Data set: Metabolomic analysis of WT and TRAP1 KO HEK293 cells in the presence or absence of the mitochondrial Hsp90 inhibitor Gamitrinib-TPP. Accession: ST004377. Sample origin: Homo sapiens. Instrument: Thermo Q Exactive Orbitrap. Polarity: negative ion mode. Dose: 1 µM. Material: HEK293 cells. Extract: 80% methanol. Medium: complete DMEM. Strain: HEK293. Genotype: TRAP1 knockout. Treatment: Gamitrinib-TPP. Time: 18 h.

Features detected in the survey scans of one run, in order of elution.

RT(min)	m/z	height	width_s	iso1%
0.13	91.030	1.2e5	9	-
0.20	127.999	3.8e4	12	-
0.26	128.043	2.2e4	11	-
0.29	124.004	1.1e5	9	-
0.29	155.009	2.8e4	8	-
0.31	91.030	1.2e5	19	-
0.42	232.925	1.1e5	8	-
0.42	127.999	3.4e4	12	-
0.46	141.012	3.2e4	16	-
0.51	127.999	3.5e4	12	-
0.57	155.010	3.5e4	33	-
0.60	91.030	8.8e4	7	-
0.69	155.010	3.0e4	24	-
0.75	127.999	3.5e4	20	-
0.77	128.031	3.9e4	27	-
0.93	141.012	3.6e4	32	-
1.04	146.966	2.6e5	5	-
1.04	173.958	2.6e5	5	-
1.04	208.935	2.1e5	5	-
1.04	174.955	1.6e5	5	-
1.04	210.932	7.8e4	5	-
1.04	314.928	7.4e4	5	-
1.04	233.979	4.8e4	11	-
1.04	141.023	4.0e4	13	-
1.04	127.999	2.7e4	17	-
1.09	155.010	3.0e4	9	-
1.20	155.010	3.3e4	9	-
1.31	91.030	1.1e5	5	-
1.33	155.010	3.2e4	11	-
1.33	149.061	2.4e4	28	-
1.44	232.925	1.9e5	5	-
1.49	141.012	4.1e4	28	-
1.49	155.010	2.6e4	17	-
1.51	147.031	3.9e4	47	-
1.51	124.015	2.8e4	58	-
1.51	130.041	2.7e4	64	-
1.51	144.020	2.6e4	59	-
1.51	128.026	2.5e4	58	-
1.51	104.026	2.5e4	44	-
1.51	133.041	2.4e4	139	-
1.51	262.929	2.3e4	56	-
1.53	124.004	1.1e5	406	-
1.53	127.999	3.0e4	31	-
1.58	91.030	1.1e5	16	-
1.58	79.030	2.7e4	170	-
1.58	109.004	2.7e4	347	-
1.60	141.023	3.4e4	21	-
1.67	141.012	4.1e4	21	-
1.69	155.010	3.2e4	13	-
1.71	128.040	2.9e4	55	-
1.78	152.010	3.3e4	137	-
1.80	149.061	2.2e4	8	-
1.87	232.925	1.3e5	8	-
1.87	310.902	3.3e4	14	-
1.89	155.010	2.9e4	14	-
1.89	112.023	2.3e4	22	-
1.94	136.015	1.5e5	295	-
1.94	133.052	6.2e4	107	-
1.94	130.041	2.5e4	24	-
1.94	137.011	2.3e4	150	-
1.94	123.031	2.2e4	18	-
1.96	91.030	9.9e4	40	-
1.96	216.013	2.5e4	115	-
1.98	627.526	2.3e4	8	-
2.00	309.175	4.9e4	13	-
2.00	128.026	2.4e4	18	-
2.00	353.201	2.3e4	11	-
2.02	403.307	2.1e5	11	24
2.02	400.307	5.7e4	13	-
2.02	250.145	5.5e4	18	-
2.02	367.213	5.4e4	11	-
2.02	445.354	2.6e4	9	-
2.02	329.047	2.2e4	10	-
2.04	375.275	8.8e4	14	25
2.04	655.558	3.5e4	19	-
2.04	279.164	3.4e4	11	-
2.04	491.359	2.6e4	9	-
2.04	379.252	2.5e4	19	-
2.04	866.610	2.4e4	13	-
2.06	365.247	1.8e5	13	25
2.06	818.606	4.9e4	14	50
2.06	844.625	3.6e4	15	61
2.06	313.079	3.2e4	14	-
2.06	127.999	2.8e4	32	-
2.06	321.174	2.6e4	10	-
2.06	840.593	2.5e4	11	-
2.06	372.276	2.2e4	6	-
2.08	816.591	5.5e4	14	60
2.08	790.575	4.6e4	13	55
2.08	885.568	2.8e4	11	-
2.10	235.134	1.9e5	13	16
2.10	239.060	1.0e5	14	-
2.10	449.174	6.3e4	14	-
2.10	445.200	6.0e4	10	-
2.10	155.010	3.2e4	15	-
2.10	421.156	3.1e4	10	-
2.10	327.233	2.6e4	8	-
2.10	365.267	2.5e4	11	-
2.10	164.984	2.2e4	114	-
2.12	281.249	2.3e5	18	19
2.12	279.233	7.8e4	19	-
2.12	544.267	4.8e4	11	-
2.12	211.134	3.3e4	15	-
2.12	149.061	2.6e4	19	-
2.12	311.296	2.5e4	15	-
2.12	842.608	2.5e4	13	-
2.12	175.026	2.4e4	78	-
2.12	104.026	2.3e4	69	-
2.15	269.249	4.9e4	20	-
2.15	303.233	3.4e4	13	-
2.15	127.999	2.6e4	6	-
2.17	253.218	2.1e5	14	18
2.17	174.965	5.2e4	126	-
2.17	351.221	3.8e4	15	-
2.17	267.233	3.2e4	14	-
2.17	251.129	2.3e4	9	-
2.19	249.186	5.2e4	10	-
2.19	353.049	3.6e4	13	-
2.19	155.010	2.9e4	25	-
2.19	337.236	2.7e4	14	-
2.19	144.020	2.5e4	6	-
2.21	241.218	1.0e5	17	16
2.23	297.244	7.4e4	17	-
2.23	239.129	4.9e4	13	-
2.25	269.212	1.1e5	13	14
2.25	165.041	7.6e4	26	-
2.25	225.186	6.8e4	12	-
2.25	299.259	3.0e4	14	-
2.25	223.171	2.5e4	10	-
2.25	83.050	2.3e4	56	-
2.27	232.925	2.9e5	5	-
2.27	213.186	9.1e4	13	-
2.27	277.181	6.8e4	13	-
2.27	239.202	4.0e4	12	-
2.27	225.062	3.5e4	14	-
2.30	173.025	2.8e4	8	-
2.30	299.202	2.3e4	12	-
2.32	293.176	8.4e4	13	-
2.32	277.166	6.0e4	12	-
2.32	127.999	2.9e4	14	-
2.34	91.030	7.5e4	5	-
2.34	828.415	4.2e4	17	65
2.34	166.026	2.5e4	173	-
2.34	162.042	2.4e4	29	-
2.36	271.228	6.0e4	16	-
2.36	193.091	4.6e4	11	-
2.36	229.145	4.3e4	14	-
2.36	141.023	4.3e4	35	-
2.36	128.040	2.6e4	24	-
2.38	195.139	3.0e4	11	-
2.41	185.155	1.3e5	13	13
2.41	244.138	2.6e4	8	-
2.43	141.013	4.6e4	51	-
2.43	199.077	3.7e4	12	-
2.45	367.065	8.1e4	11	-
2.45	128.032	2.6e4	52	-
2.47	232.925	2.0e5	8	-
2.47	194.906	1.4e5	33	-
2.47	135.045	1.0e5	100	-
2.47	255.010	4.2e4	9	-
2.47	210.932	3.3e4	14	-
2.47	127.999	2.6e4	15	-
2.47	162.983	2.3e4	12	-
2.49	149.061	3.1e4	13	-
2.49	126.996	2.9e4	15	-
2.52	169.123	3.1e4	15	-
2.60	149.061	2.7e4	13	-
2.63	158.127	9.1e4	13	-
2.63	144.046	2.7e4	11	-
2.69	155.108	4.7e4	13	-
2.69	270.117	2.9e4	11	-
2.72	141.022	3.9e4	63	-
2.74	262.929	2.5e4	152	-
2.74	130.041	2.5e4	48	-
2.76	91.030	8.8e4	24	-
2.76	248.080	7.5e4	24	-
2.76	201.113	4.8e4	11	-
2.78	187.007	2.4e5	11	10
2.78	297.135	2.3e4	9	-
2.81	160.936	5.2e4	63	-
2.83	156.912	2.4e4	65	-
2.85	155.010	2.7e4	28	-
2.85	202.091	2.5e4	8	-
2.87	498.290	3.8e4	17	-
2.87	248.582	2.3e4	13	-
2.90	221.119	4.7e4	11	-
2.90	250.109	4.5e4	12	-
2.92	130.041	2.7e4	25	-
2.92	132.020	2.6e4	232	-
2.92	111.057	2.3e4	43	-
2.94	239.033	1.5e5	9	-
2.94	248.973	4.2e4	48	-
2.94	214.989	2.9e4	9	-
2.94	160.027	2.4e4	15	-
2.94	225.017	2.3e4	7	-
2.96	164.984	2.6e4	52	-
2.98	351.034	3.6e4	12	-
3.03	128.040	2.5e4	43	-
3.05	247.119	2.3e4	7	-
3.05	130.096	2.3e4	9	-
3.07	216.124	1.0e5	9	-
3.07	155.010	3.2e4	21	-
3.10	242.176	2.6e5	5	-
3.10	241.073	2.0e5	9	12
3.10	235.120	4.5e4	8	-
3.10	201.150	2.9e4	5	-
3.12	185.028	4.9e4	5	-
3.12	183.066	4.8e4	9	-
3.12	173.118	3.4e4	35	-
3.14	448.307	4.6e4	9	-
3.14	267.073	3.9e4	5	-
3.16	141.023	4.7e4	67	-
3.16	141.997	3.9e4	12	-
3.16	233.041	3.7e4	29	-
3.16	219.010	3.6e4	18	-
3.16	172.941	2.7e4	15	-
3.16	118.030	2.3e4	124	-
3.19	248.961	1.9e5	11	-
3.19	226.979	1.7e5	13	-
3.19	174.986	1.5e5	18	-
3.19	211.059	1.2e5	39	-
3.19	170.944	9.5e4	15	-
3.19	152.978	6.5e4	13	-
3.19	101.981	6.3e4	25	-
3.19	103.977	3.5e4	12	-
3.19	213.964	2.8e4	15	-
3.21	252.981	5.7e4	16	-
3.21	141.012	5.6e4	71	-
3.23	112.982	2.2e5	16	-
3.23	129.019	1.1e5	12	-
3.23	180.973	3.6e4	13	-
3.25	112.989	1.8e5	17	-
3.25	172.991	1.4e5	17	-
3.25	165.979	3.3e4	17	-
3.25	129.060	2.9e4	40	-
3.27	163.040	5.0e4	40	-
3.27	101.002	2.5e4	15	-
3.27	119.039	2.5e4	108	-
3.29	296.082	2.6e4	32	-
3.32	165.056	2.3e4	43	-
3.34	149.061	4.3e4	20	-
3.34	112.955	4.2e4	7	-
3.36	356.104	7.6e4	32	-
3.36	129.051	4.3e4	16	-
3.38	332.059	2.4e4	29	-
3.38	150.056	2.3e4	45	-
3.41	129.019	1.1e5	7	-
3.41	119.039	2.5e4	283	-
3.43	187.014	3.9e4	39	-
3.43	129.052	3.2e4	16	-
3.43	130.041	2.4e4	5	-
3.47	149.061	3.7e4	12	-
3.49	130.040	2.2e4	27	-
3.52	129.051	4.1e4	24	-
3.52	155.010	2.4e4	9	-
3.72	155.010	2.6e4	12	-
3.72	317.099	2.6e4	28	-
3.78	149.061	4.3e4	12	-
3.78	156.912	2.5e4	39	-
3.83	91.030	1.0e5	63	-
3.83	162.042	2.8e4	141	-
3.85	130.041	3.3e4	13	-
3.85	79.030	3.0e4	94	-
3.85	155.010	2.4e4	15	-
3.87	93.021	2.8e4	201	-
3.87	128.040	2.5e4	36	-
3.87	128.032	2.3e4	51	-
3.94	165.078	1.2e5	23	-
3.96	125.036	1.7e5	31	-
4.03	127.999	2.5e4	24	-
4.08	141.012	5.2e4	50	-
4.08	236.093	2.3e4	31	-
4.14	128.040	2.5e4	31	-
4.16	155.010	2.4e4	12	-
4.19	135.045	1.3e5	105	-
4.21	150.056	6.2e4	9	-
4.23	202.109	4.1e4	37	-
4.25	91.030	8.2e4	16	-
4.25	166.026	3.0e4	145	-
4.25	127.999	2.3e4	21	-
4.25	127.026	2.2e4	5	-
4.28	116.026	1.3e5	330	-
4.28	135.043	5.8e4	28	-
4.28	133.041	2.5e4	169	-
4.28	144.020	2.3e4	74	-
4.30	144.042	6.6e4	293	-
4.30	155.010	3.0e4	23	-
4.30	107.036	2.3e4	160	-
4.32	391.006	2.8e4	24	-
4.32	130.041	2.7e4	35	-
4.32	250.070	2.5e4	19	-
4.34	375.031	7.7e4	25	22
4.34	435.052	5.1e4	25	-
4.34	141.013	5.1e4	17	-
4.34	411.008	3.3e4	23	-
4.36	204.043	8.9e4	23	-
4.39	150.056	1.1e5	13	-
4.39	206.049	3.3e4	31	-
4.39	356.048	2.4e4	16	-
4.41	457.034	4.5e4	25	-
4.41	206.041	3.0e4	23	-
4.48	371.060	7.2e4	29	-
4.48	174.023	3.3e4	35	-
4.50	174.965	4.2e4	117	-
4.50	248.080	3.9e4	47	-
4.50	138.056	3.1e4	55	-
4.52	120.020	1.3e5	296	-
4.52	91.030	7.9e4	8	-
4.52	159.031	3.6e4	29	-
4.52	130.041	3.0e4	19	-
4.52	175.026	2.7e4	141	-
4.52	128.040	2.5e4	19	-
4.52	186.041	2.4e4	138	-
4.52	125.047	2.3e4	196	-
4.54	93.029	4.8e4	312	-
4.54	128.032	2.3e4	63	-
4.56	172.999	2.4e4	17	-
4.59	197.043	5.5e4	25	-
4.59	164.984	2.7e4	165	-
4.61	166.051	1.0e5	27	-
4.61	124.015	3.0e4	77	-
4.63	141.012	5.3e4	32	-
4.68	232.925	2.2e5	5	-
4.68	310.902	6.0e4	13	-
4.72	172.098	3.1e4	47	-
4.74	91.030	8.5e4	19	-
4.74	147.031	4.2e4	16	-
4.74	155.010	2.7e4	30	-
4.74	128.026	2.5e4	246	-
4.79	130.041	3.0e4	9	-
4.81	104.026	2.4e4	161	-
4.83	210.044	6.1e4	20	-
4.88	112.023	3.4e4	26	-
4.90	170.833	3.4e4	176	-
4.90	121.944	3.1e4	194	-
4.95	155.010	2.7e4	27	-
4.97	192.067	8.5e4	20	-
5.06	128.018	1.9e5	22	-
5.06	91.030	7.6e4	12	-
5.06	130.041	2.8e4	22	-
5.06	162.960	2.2e4	142	-
5.13	142.975	4.0e4	376	-
5.13	210.021	3.0e4	18	-
5.22	169.992	2.1e5	19	-
5.22	126.002	1.5e5	19	-
5.22	149.061	2.6e4	26	-
5.24	241.120	3.2e4	19	-
5.26	141.012	5.9e4	44	-
5.26	251.995	2.9e4	18	-
5.33	188.093	3.3e4	20	-
5.40	272.058	4.3e4	16	-
5.40	275.032	3.7e4	15	-
5.40	168.836	2.7e4	169	-
5.46	155.010	2.4e4	9	-
5.49	178.051	2.3e5	18	-
5.49	130.041	2.8e4	24	-
5.57	155.010	2.6e4	11	-
5.73	197.043	2.7e4	16	-
5.73	155.010	2.6e4	46	-
5.80	198.976	2.4e4	300	-
5.82	135.045	8.5e4	7	-
5.87	203.002	8.7e4	19	-
5.87	257.078	2.8e4	16	-
5.89	146.028	4.4e4	15	-
5.91	176.039	4.5e4	15	-
5.91	174.023	3.4e4	16	-
5.98	286.974	7.2e4	143	-
6.02	91.030	6.3e4	12	-
6.02	141.012	6.1e4	89	-
6.05	147.066	3.6e4	20	-
6.07	133.992	2.6e5	19	-
6.09	220.945	6.4e4	142	-
6.09	206.049	4.6e4	17	-
6.11	265.094	3.0e4	19	-
6.14	286.917	3.2e4	137	-
6.14	130.041	2.3e4	15	-
6.23	291.008	2.4e4	169	-
6.23	188.057	2.3e4	55	-
6.25	243.062	6.2e4	19	-
6.25	142.996	5.3e4	126	-
6.31	151.061	4.9e4	27	-
6.31	141.025	3.2e4	99	-
6.34	195.087	6.0e4	17	-
6.36	231.099	6.0e4	17	-
6.36	276.145	2.7e4	15	-
6.36	358.148	2.3e4	12	-
6.38	245.078	1.3e5	17	11
6.38	305.099	5.2e4	17	-
6.38	172.134	2.3e4	15	-
6.40	141.012	6.2e4	36	-
6.40	158.119	3.3e4	13	-
6.40	155.032	3.2e4	16	-
6.42	91.030	6.6e4	78	-
6.42	281.055	4.7e4	15	-
6.45	155.010	2.3e4	37	-
6.49	144.103	3.0e4	17	-
6.56	256.996	2.2e4	95	-
6.58	522.887	2.5e4	133	-
6.62	447.035	2.3e4	47	-
6.65	204.067	2.9e4	15	-
